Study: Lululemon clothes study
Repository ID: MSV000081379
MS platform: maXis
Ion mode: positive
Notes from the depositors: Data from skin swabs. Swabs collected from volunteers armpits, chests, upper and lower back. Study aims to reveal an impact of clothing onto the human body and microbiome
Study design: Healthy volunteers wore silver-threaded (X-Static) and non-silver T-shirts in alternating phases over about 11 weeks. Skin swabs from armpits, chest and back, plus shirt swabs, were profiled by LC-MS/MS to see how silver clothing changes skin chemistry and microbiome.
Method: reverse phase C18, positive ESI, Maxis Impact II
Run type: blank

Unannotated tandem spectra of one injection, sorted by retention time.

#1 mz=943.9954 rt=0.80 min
944.0046 (100) 613.6429 (33) 845.9379 (23) 748.7119 (19) 661.3621 (19) 308.0970 (15) 686.7212 (12) 205.0014 (10) 543.1374 (5) 543.5041 (5)

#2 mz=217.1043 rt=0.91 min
217.1061 (100) 154.0886 (30) 169.9469 (30) 120.0817 (20)

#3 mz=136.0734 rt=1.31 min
136.0735 (100) 117.0933 (9)

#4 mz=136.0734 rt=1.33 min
136.0730 (100)

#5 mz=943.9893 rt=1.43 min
943.9938 (100) 607.7229 (30) 580.8439 (28) 808.0061 (18) 849.8700 (17) 799.0699 (17) 597.3548 (16) 592.8320 (15) 741.2439 (15) 942.0432 (14)

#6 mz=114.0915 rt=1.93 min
114.0908 (100) 113.9640 (12) 114.0469 (10)

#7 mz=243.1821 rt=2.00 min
243.1841 (100) 102.0890 (47) 207.1340 (27) 182.0881 (26) 221.0636 (24) 172.0066 (23) 154.0959 (22) 224.1030 (22) 123.1187 (19) 225.1028 (19)

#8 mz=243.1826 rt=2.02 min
243.1837 (100) 102.0918 (82) 123.1164 (32) 184.1711 (14) 230.9304 (7) 143.0672 (7) 94.0642 (7) 102.0613 (7) 202.0833 (6) 185.1643 (6)

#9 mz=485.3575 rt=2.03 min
485.3586 (100) 102.0902 (16) 438.8276 (11) 439.2073 (10) 221.0368 (10) 240.1510 (9) 390.9461 (9) 399.2747 (9) 420.9662 (9) 166.0491 (8)

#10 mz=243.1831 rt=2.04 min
243.1846 (100) 102.0921 (31) 233.0537 (21) 165.0345 (20) 143.1125 (14) 183.1025 (14) 102.1176 (13) 141.0686 (13) 198.1198 (13) 228.0975 (13)

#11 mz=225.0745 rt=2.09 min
225.0715 (100) 153.0396 (24) 204.1012 (24) 207.9515 (24) 149.1013 (22) 97.0994 (18) 151.0946 (18) 160.9741 (18) 168.1059 (18) 191.0735 (18)

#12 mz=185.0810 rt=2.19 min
185.0832 (100) 154.0612 (46) 102.0553 (28) 143.9977 (27) 170.0624 (27) 167.0721 (26) 160.9716 (26) 129.1005 (22) 166.0697 (18) 153.0297 (17)

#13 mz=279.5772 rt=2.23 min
268.0720 (100) 277.0818 (69) 167.0721 (43) 259.0642 (37) 185.0791 (36) 250.0936 (35) 176.9041 (33) 170.0610 (32) 211.0705 (32) 223.0251 (31)

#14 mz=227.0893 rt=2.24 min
167.0695 (100) 211.0329 (67) 181.1219 (65) 151.0628 (63) 181.0496 (60) 209.0792 (60) 133.0632 (56) 195.0791 (56) 209.1513 (56) 149.1329 (53)

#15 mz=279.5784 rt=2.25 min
268.0723 (100) 185.0821 (81) 277.0751 (73) 259.0636 (64) 269.0690 (46) 169.0473 (31) 151.0726 (28) 268.1682 (27) 153.0542 (25) 163.9874 (23)

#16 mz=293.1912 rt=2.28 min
293.1940 (100) 202.1083 (93) 102.0908 (51) 123.1152 (36) 193.1393 (36) 274.0759 (31) 203.1055 (30) 126.0440 (22) 194.0628 (22) 282.0939 (21)

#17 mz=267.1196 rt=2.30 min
267.1234 (100) 249.1029 (20) 241.9324 (17) 133.1024 (16) 220.9366 (15) 249.1511 (15) 215.1145 (14) 190.0939 (13) 167.1239 (12) 265.0340 (12)

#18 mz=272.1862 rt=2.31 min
272.1867 (100) 123.1173 (45) 199.0772 (30) 235.9330 (30) 219.0698 (29) 194.9988 (28) 236.8944 (28) 150.0441 (27) 193.0515 (27) 270.0863 (27)

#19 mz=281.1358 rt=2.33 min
281.1357 (100) 263.1311 (25) 260.9101 (23) 268.0904 (23) 99.0442 (22) 245.0306 (22) 193.0405 (21) 245.1491 (21) 177.0873 (17) 213.1156 (16)

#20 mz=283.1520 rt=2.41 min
283.1518 (100) 184.0741 (21) 266.1469 (19) 202.0496 (18) 237.0812 (18) 259.0282 (18) 167.1032 (17) 213.0833 (17) 224.0048 (17) 138.9880 (16)

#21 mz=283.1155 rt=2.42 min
283.1151 (100) 221.1110 (13) 264.1299 (11) 281.2914 (10) 267.1614 (10) 162.0499 (10) 242.0127 (10) 264.9169 (9) 181.0577 (9) 215.1230 (9)

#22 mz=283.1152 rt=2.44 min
283.1164 (100) 123.0656 (5) 95.0480 (5) 259.0824 (5) 265.1442 (4) 249.1433 (4) 81.0459 (4) 218.0654 (4) 133.0861 (4) 215.0061 (4)

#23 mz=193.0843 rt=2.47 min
193.0848 (100) 176.9854 (33) 174.9705 (22) 162.9586 (20) 148.9724 (19) 108.0371 (18) 136.0895 (18) 120.9407 (16) 158.9742 (16) 159.0294 (15)

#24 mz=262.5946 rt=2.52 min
251.0850 (100) 260.0932 (76) 188.0640 (56) 159.0001 (46) 251.2766 (44) 189.1288 (41) 170.0588 (39) 187.1348 (37) 147.0419 (34) 233.0691 (33)

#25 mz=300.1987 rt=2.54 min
300.1985 (100) 202.1079 (93) 102.0917 (58) 123.1174 (34) 203.1174 (31) 281.1068 (30) 192.8910 (27) 217.1200 (27) 119.0931 (26) 189.0438 (26)

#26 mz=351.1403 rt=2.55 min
351.1402 (100) 129.0193 (35) 185.0564 (25) 257.0770 (23) 310.9283 (23) 341.0515 (23) 345.1275 (23) 150.0539 (22) 349.2724 (21) 107.0440 (19)

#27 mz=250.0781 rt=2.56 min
250.0769 (100) 219.0195 (28) 98.9747 (22) 117.1213 (18) 184.0309 (17) 115.0423 (16) 209.0761 (16) 233.9730 (16) 193.0598 (16) 170.9948 (15)

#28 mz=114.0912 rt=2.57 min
114.0920 (100) 98.0615 (24)

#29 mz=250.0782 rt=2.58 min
250.0793 (100) 176.0341 (18) 194.0545 (16) 179.1018 (15) 97.0271 (12) 107.0498 (12) 173.0060 (12) 189.0055 (12) 212.9121 (12) 155.0296 (11)

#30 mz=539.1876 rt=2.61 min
539.1882 (100) 222.0005 (33) 271.1164 (27) 274.0904 (27) 289.1344 (27) 269.0790 (26) 367.0981 (24) 375.2278 (24) 421.9808 (24) 133.9769 (24)

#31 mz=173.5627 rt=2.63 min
157.0866 (100) 162.0541 (56) 142.0543 (49) 153.0518 (49) 130.9978 (44) 127.0428 (43) 131.0720 (40) 157.0491 (40) 111.0803 (32) 169.0185 (29)

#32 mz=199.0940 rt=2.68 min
199.0943 (100) 115.0295 (15) 181.0793 (14) 180.1078 (12) 160.0787 (11) 137.1022 (10) 84.9593 (10) 184.0769 (9) 167.9977 (6) 179.0803 (5)

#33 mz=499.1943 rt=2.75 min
499.1926 (100) 497.1818 (27) 151.0385 (25) 265.0403 (20) 480.5064 (20) 315.0855 (19) 335.7138 (18) 316.0548 (17) 267.1564 (16) 97.0289 (16)

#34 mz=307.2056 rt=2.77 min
302.2001 (100) 202.1068 (93) 307.2094 (93) 277.0723 (84) 285.0717 (82) 230.1411 (80) 123.1121 (75) 201.0912 (75) 102.0916 (73) 271.1048 (73)

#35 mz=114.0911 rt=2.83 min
114.0904 (100) 106.4863 (19)

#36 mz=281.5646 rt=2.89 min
237.0282 (100) 181.0488 (56) 201.0103 (46) 257.0894 (41) 270.0499 (40) 111.0846 (38) 265.1416 (38) 135.0816 (37) 187.0962 (37) 199.9996 (37)

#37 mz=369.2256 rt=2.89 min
369.2256 (100) 367.2073 (49) 309.1990 (26) 159.1225 (24) 286.0676 (23) 164.1149 (23) 191.1467 (23) 250.0999 (22) 219.1432 (21) 360.0917 (21)

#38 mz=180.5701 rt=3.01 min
169.0624 (100) 149.0115 (42) 160.0568 (41) 160.0282 (29) 155.0666 (26) 134.9745 (17) 157.9716 (13) 123.0812 (12) 150.0342 (12) 162.0626 (10)

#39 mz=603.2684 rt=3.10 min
415.1641 (100) 227.0585 (24) 263.0800 (24) 245.0702 (18) 416.1671 (14) 433.1744 (8) 417.1684 (5) 246.0744 (4) 209.0464 (4) 281.0876 (4)

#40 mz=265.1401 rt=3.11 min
265.1417 (100) 203.0724 (33) 205.0872 (23) 202.1115 (20) 190.0659 (19) 141.0898 (18) 246.0763 (17) 184.0494 (17) 215.0701 (16) 210.0516 (15)

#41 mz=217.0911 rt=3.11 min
189.1101 (100) 190.1153 (74) 171.0309 (70) 217.0884 (53) 208.0853 (47) 171.0960 (40) 208.1598 (38) 189.1527 (36) 126.0995 (33) 208.0318 (33)

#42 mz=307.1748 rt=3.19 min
113.0600 (100) 114.0631 (8) 176.0416 (7) 113.0859 (5) 250.9224 (5) 201.0796 (5) 248.9012 (5) 268.0994 (5) 275.0997 (5) 89.0624 (4)

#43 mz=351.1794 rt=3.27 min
351.1797 (100) 349.1977 (35) 138.0645 (32) 273.0561 (29) 323.2111 (27) 316.1044 (26) 341.0402 (26) 197.0536 (25) 331.0523 (25) 225.0612 (24)

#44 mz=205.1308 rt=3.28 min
205.1295 (100) 178.1232 (18) 184.0713 (11) 196.1069 (10) 147.1140 (8) 178.0981 (7) 169.0239 (7) 188.9641 (7) 186.0761 (6) 187.1371 (5)

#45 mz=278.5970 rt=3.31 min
267.0884 (100) 211.0753 (30) 177.0845 (27) 177.0581 (24) 179.0457 (24) 249.0777 (23) 228.0618 (22) 97.0310 (22) 131.0814 (22) 186.0642 (22)

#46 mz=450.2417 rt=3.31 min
448.2398 (100) 311.1249 (71) 447.7340 (66) 435.0114 (61) 277.0891 (55) 249.0746 (54) 267.1519 (52) 268.1294 (52) 432.2412 (52) 182.0507 (50)

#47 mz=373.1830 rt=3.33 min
373.1845 (100) 280.0402 (7) 194.0375 (7) 275.0901 (7) 251.1782 (6) 275.1628 (6) 341.1146 (6) 272.0893 (6) 319.8720 (6) 363.9756 (6)

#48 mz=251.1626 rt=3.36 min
251.1645 (100) 109.1036 (24) 215.9472 (19) 180.1208 (19) 197.1399 (19) 101.0618 (17) 193.0731 (17) 216.9316 (17) 242.0836 (17) 224.0223 (16)

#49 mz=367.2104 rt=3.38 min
367.2107 (100) 251.1253 (61) 365.1876 (41) 349.1960 (31) 310.1593 (25) 365.2419 (23) 335.1300 (22) 157.1266 (21) 179.1415 (20) 297.1535 (19)

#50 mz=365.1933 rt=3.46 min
365.1967 (100) 109.1017 (31) 181.0898 (29) 167.0740 (28) 349.1378 (28) 284.0569 (27) 273.1217 (26) 363.2174 (26) 143.1102 (25) 282.8700 (25)

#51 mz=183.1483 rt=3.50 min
183.1495 (100) 159.9698 (46) 141.9622 (33) 155.0713 (32) 84.9573 (29) 156.1377 (28) 137.1462 (26) 98.9766 (24) 159.0746 (23) 113.9595 (22)

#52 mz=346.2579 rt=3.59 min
346.2578 (100) 299.1360 (29) 210.1137 (26) 312.0873 (25) 309.2057 (24) 218.1535 (23) 225.9070 (22) 99.0796 (21) 115.0378 (21) 93.0663 (20)

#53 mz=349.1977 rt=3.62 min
349.1985 (100) 102.0613 (30) 189.1228 (29) 317.1104 (27) 331.1425 (27) 155.1259 (26) 313.2426 (26) 193.1213 (25) 211.1051 (22) 235.0462 (21)

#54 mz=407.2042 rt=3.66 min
407.2050 (100) 405.1845 (27) 251.1219 (25) 181.0495 (16) 131.0379 (15) 167.0721 (15) 150.0073 (13) 283.0876 (13) 282.0499 (13) 313.1651 (13)

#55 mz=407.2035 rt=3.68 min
407.2053 (100) 251.1276 (51) 405.1887 (27) 257.1432 (22) 293.1318 (22) 405.2195 (19) 141.0921 (17) 389.2280 (16) 385.1164 (16) 396.4064 (16)

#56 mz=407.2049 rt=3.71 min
407.2015 (100) 405.1913 (40) 219.1045 (28) 323.1494 (25) 405.1534 (25) 209.0814 (24) 251.1250 (24) 364.1232 (24) 376.1069 (24) 141.0898 (22)

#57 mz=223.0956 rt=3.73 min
223.0942 (100) 109.0662 (28) 141.9546 (25) 205.1409 (25) 177.9810 (22) 205.0411 (22) 139.9921 (20) 217.0754 (20) 179.0373 (18) 182.9570 (17)

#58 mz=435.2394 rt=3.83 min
435.2367 (100) 433.2528 (25) 342.0997 (23) 420.1577 (23) 181.0495 (23) 373.2471 (23) 213.0773 (21) 253.1609 (19) 260.9095 (19) 433.2224 (19)

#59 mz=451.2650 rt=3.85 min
451.2693 (100) 449.2193 (40) 275.1478 (31) 93.0741 (31) 365.2266 (28) 121.1007 (26) 293.1614 (26) 350.1656 (26) 223.0935 (26) 231.1178 (24)

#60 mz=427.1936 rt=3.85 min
427.1948 (100) 425.2207 (30) 211.0936 (29) 165.0909 (23) 261.0833 (23) 327.1394 (23) 379.1182 (23) 101.0599 (21) 209.0933 (21) 267.1190 (21)

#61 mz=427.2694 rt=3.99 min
427.2636 (100) 425.2539 (35) 123.0477 (32) 102.0652 (27) 239.1241 (26) 183.1003 (23) 313.1724 (23) 425.2073 (22) 228.1724 (21) 255.1098 (21)

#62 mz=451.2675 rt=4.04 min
451.2695 (100) 335.1800 (56) 449.3109 (42) 272.1550 (39) 351.0643 (32) 395.3136 (31) 432.2679 (31) 183.0999 (29) 242.1056 (29) 163.0095 (28)

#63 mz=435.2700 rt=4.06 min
435.2684 (100) 231.1223 (83) 213.1079 (51) 401.2150 (38) 245.1380 (34) 357.1537 (24) 254.0838 (23) 121.0700 (23) 247.0480 (23) 433.2231 (22)

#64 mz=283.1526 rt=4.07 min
283.1528 (100) 198.0885 (13) 213.2163 (12) 244.0889 (12) 149.0596 (11) 141.0967 (11) 147.0339 (10) 179.0689 (10) 226.0473 (10) 240.1227 (9)

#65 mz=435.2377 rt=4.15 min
435.2359 (100) 433.2508 (37) 170.2012 (31) 207.0650 (31) 252.1225 (31) 209.0528 (30) 358.2195 (29) 401.2708 (28) 427.1833 (28) 147.1042 (27)

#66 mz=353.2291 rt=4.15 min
353.2290 (100) 351.1815 (30) 351.2144 (26) 317.1705 (19) 137.0949 (18) 177.0921 (16) 211.1253 (16) 199.0627 (15) 263.0788 (15) 292.1977 (15)

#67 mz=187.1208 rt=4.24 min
187.1208 (100) 177.1027 (10) 116.0160 (10) 169.0806 (7) 139.0723 (7) 157.0965 (7) 183.0647 (6) 166.0567 (5) 171.1013 (4)

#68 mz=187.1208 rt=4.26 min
187.1197 (100) 150.0509 (13) 116.0824 (12) 102.0572 (11) 118.0691 (10) 170.9579 (10) 169.1193 (8)

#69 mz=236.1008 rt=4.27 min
227.0570 (100) 165.0215 (63) 163.0423 (62) 84.0985 (46) 227.1147 (43) 217.1448 (41) 174.0968 (38) 218.1489 (38) 97.1013 (37) 171.0282 (37)

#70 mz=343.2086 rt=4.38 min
343.2087 (100) 341.2721 (17) 243.8660 (13) 264.0654 (12) 318.0727 (12) 219.0521 (12) 240.2348 (12) 199.0772 (11) 273.1286 (11) 289.1074 (11)

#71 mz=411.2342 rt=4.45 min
411.2375 (100) 234.1258 (29) 302.1389 (27) 281.1250 (21) 409.2661 (20) 109.1019 (19) 115.1301 (19) 211.0392 (19) 267.1685 (19) 380.1474 (19)

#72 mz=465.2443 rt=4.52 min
465.2495 (100) 305.1346 (32) 229.0428 (27) 217.1400 (26) 463.2652 (26) 175.0284 (25) 335.1990 (24) 182.0718 (23) 213.0714 (23) 105.0708 (21)

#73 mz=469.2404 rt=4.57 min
469.2404 (100) 467.3005 (26) 333.0297 (19) 392.8190 (18) 329.9297 (17) 163.1138 (16) 130.0481 (15) 189.1091 (15) 245.1143 (15) 373.1087 (15)

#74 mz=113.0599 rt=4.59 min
113.0599 (100) 76.9696 (7)

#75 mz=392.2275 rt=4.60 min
113.0601 (100) 392.2286 (14) 114.0630 (6) 375.2048 (4) 113.0843 (4) 140.0839 (3) 171.1507 (3) 95.0867 (2) 289.1642 (2) 376.2847 (2)

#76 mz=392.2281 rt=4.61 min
113.0602 (100) 392.2292 (25) 114.0626 (14) 335.8702 (6) 381.9500 (6) 269.0818 (5) 189.1173 (5) 285.1587 (5) 195.1152 (5) 383.9102 (5)

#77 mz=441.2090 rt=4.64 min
441.2091 (100) 439.1584 (21) 439.2253 (15) 333.9098 (13) 91.0563 (12) 127.0811 (12) 166.9847 (12) 213.1210 (12) 209.1250 (11) 294.9331 (11)

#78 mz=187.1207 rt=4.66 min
187.1220 (100) 95.0868 (25) 120.9824 (15)

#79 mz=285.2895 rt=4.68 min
240.2296 (100) 285.2862 (56) 241.2339 (20) 267.2000 (15) 241.2692 (14) 134.0664 (13) 170.0867 (13) 234.0791 (12) 274.1128 (12) 171.0934 (12)

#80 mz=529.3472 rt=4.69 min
529.3478 (100) 261.1002 (18) 149.0889 (11) 208.1121 (11) 231.0543 (11) 526.6893 (11) 274.1787 (10) 369.2714 (10) 390.2256 (10) 507.5028 (10)

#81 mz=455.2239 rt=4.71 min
455.2249 (100) 453.2516 (49) 247.1101 (25) 189.1170 (24) 123.0418 (24) 252.1633 (23) 263.0913 (22) 297.1322 (21) 447.1452 (21) 99.9914 (21)

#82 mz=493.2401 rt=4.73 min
493.2406 (100) 491.3202 (9) 176.0627 (9) 304.0134 (9) 309.1825 (9) 196.1234 (9) 223.1736 (9) 232.1454 (9) 399.7323 (8) 485.2272 (8)

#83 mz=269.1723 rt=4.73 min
269.1711 (100) 223.1325 (56) 224.1313 (35) 267.0699 (28) 154.1229 (26) 141.1277 (25) 197.1203 (25) 172.0769 (24) 231.0665 (22) 199.0598 (19)

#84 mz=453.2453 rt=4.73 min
453.2499 (100) 451.2729 (18) 308.1245 (14) 208.1122 (14) 451.2350 (13) 395.3368 (12) 259.1271 (12) 422.8231 (12) 436.6732 (12) 139.0676 (11)

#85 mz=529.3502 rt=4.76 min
529.3475 (100) 507.4993 (33) 151.1143 (28) 149.0795 (28) 229.0401 (26) 501.6794 (26) 240.1451 (25) 454.9725 (25) 352.1548 (24) 413.6765 (24)

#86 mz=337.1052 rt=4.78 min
337.1017 (100) 266.2543 (35) 157.0844 (33) 209.0935 (32) 324.6844 (32) 187.1019 (30) 316.1187 (28) 271.1410 (27) 320.1573 (27) 145.1258 (26)

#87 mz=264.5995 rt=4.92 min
133.0637 (100) 253.0871 (21) 135.0793 (20) 191.0365 (20) 105.0696 (20) 112.9901 (20) 194.9122 (19) 243.1105 (19) 238.0172 (18) 106.0550 (18)

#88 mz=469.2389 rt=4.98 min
469.2395 (100) 467.2649 (46) 463.2212 (25) 173.1003 (23) 87.0463 (23) 417.2979 (21) 464.2375 (21) 268.1099 (21) 324.0067 (21) 412.3495 (21)

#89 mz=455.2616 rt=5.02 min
455.2634 (100) 453.2516 (19) 239.1245 (15) 295.1494 (15) 453.1854 (14) 97.1014 (10) 332.8480 (9) 389.8131 (9) 181.0549 (9) 347.1981 (9)

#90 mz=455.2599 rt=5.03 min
455.2635 (100) 239.1270 (23) 295.1545 (13) 251.1307 (12) 453.2681 (10) 452.7278 (9) 306.1598 (9) 441.2172 (9) 231.2180 (8) 397.2082 (8)

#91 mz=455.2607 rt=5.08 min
455.2615 (100) 453.1861 (20) 175.1470 (11) 149.0526 (10) 227.1330 (10) 397.8593 (9) 199.1470 (9) 347.1978 (9) 171.9725 (9) 292.2032 (9)

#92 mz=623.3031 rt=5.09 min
623.3019 (100) 209.0797 (26) 270.1282 (23) 398.1334 (22) 506.5481 (20) 335.0386 (19) 341.2309 (18) 398.1732 (18) 123.0434 (18) 227.1270 (18)

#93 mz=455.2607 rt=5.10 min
455.2617 (100) 453.1872 (16) 284.8560 (7) 368.7322 (7) 453.2217 (7) 440.2094 (6) 196.0788 (6) 425.7438 (6) 446.7559 (5) 400.1784 (5)

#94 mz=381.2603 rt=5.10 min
381.2610 (100) 379.2437 (25) 245.0735 (19) 326.1206 (19) 246.1097 (18) 191.0556 (17) 365.2296 (16) 285.1552 (16) 164.0943 (15) 233.0536 (15)

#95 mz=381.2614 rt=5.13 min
381.2628 (100) 161.1030 (22) 127.1102 (21) 181.1219 (21) 307.0525 (21) 337.2037 (21) 201.0768 (20) 244.8680 (19) 358.6796 (19) 379.1723 (19)

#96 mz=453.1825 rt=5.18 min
453.1776 (100) 259.1333 (33) 184.1196 (30) 326.1491 (30) 237.1205 (28) 159.1071 (25) 215.1751 (25) 222.0147 (25) 349.0628 (25) 189.1088 (24)

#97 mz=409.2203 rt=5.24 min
409.2219 (100) 396.2166 (23) 371.2068 (20) 388.8542 (19) 223.0815 (19) 370.8041 (19) 396.0461 (19) 199.1414 (18) 213.1208 (18) 195.0985 (16)

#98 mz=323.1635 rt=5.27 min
323.1647 (100) 182.0696 (26) 221.1025 (25) 313.6593 (25) 207.0913 (23) 107.0483 (23) 260.1740 (22) 305.1786 (22) 174.0527 (21) 235.0987 (21)

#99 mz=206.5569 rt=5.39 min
105.0335 (100) 160.9912 (44) 186.0851 (23) 197.0114 (18) 117.9567 (16) 198.0105 (16) 204.0500 (13) 167.0360 (12) 179.0001 (10)

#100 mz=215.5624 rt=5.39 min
105.0333 (100) 179.0027 (28) 197.0150 (28) 190.9566 (25) 204.0528 (18) 161.1308 (14) 197.1148 (14)
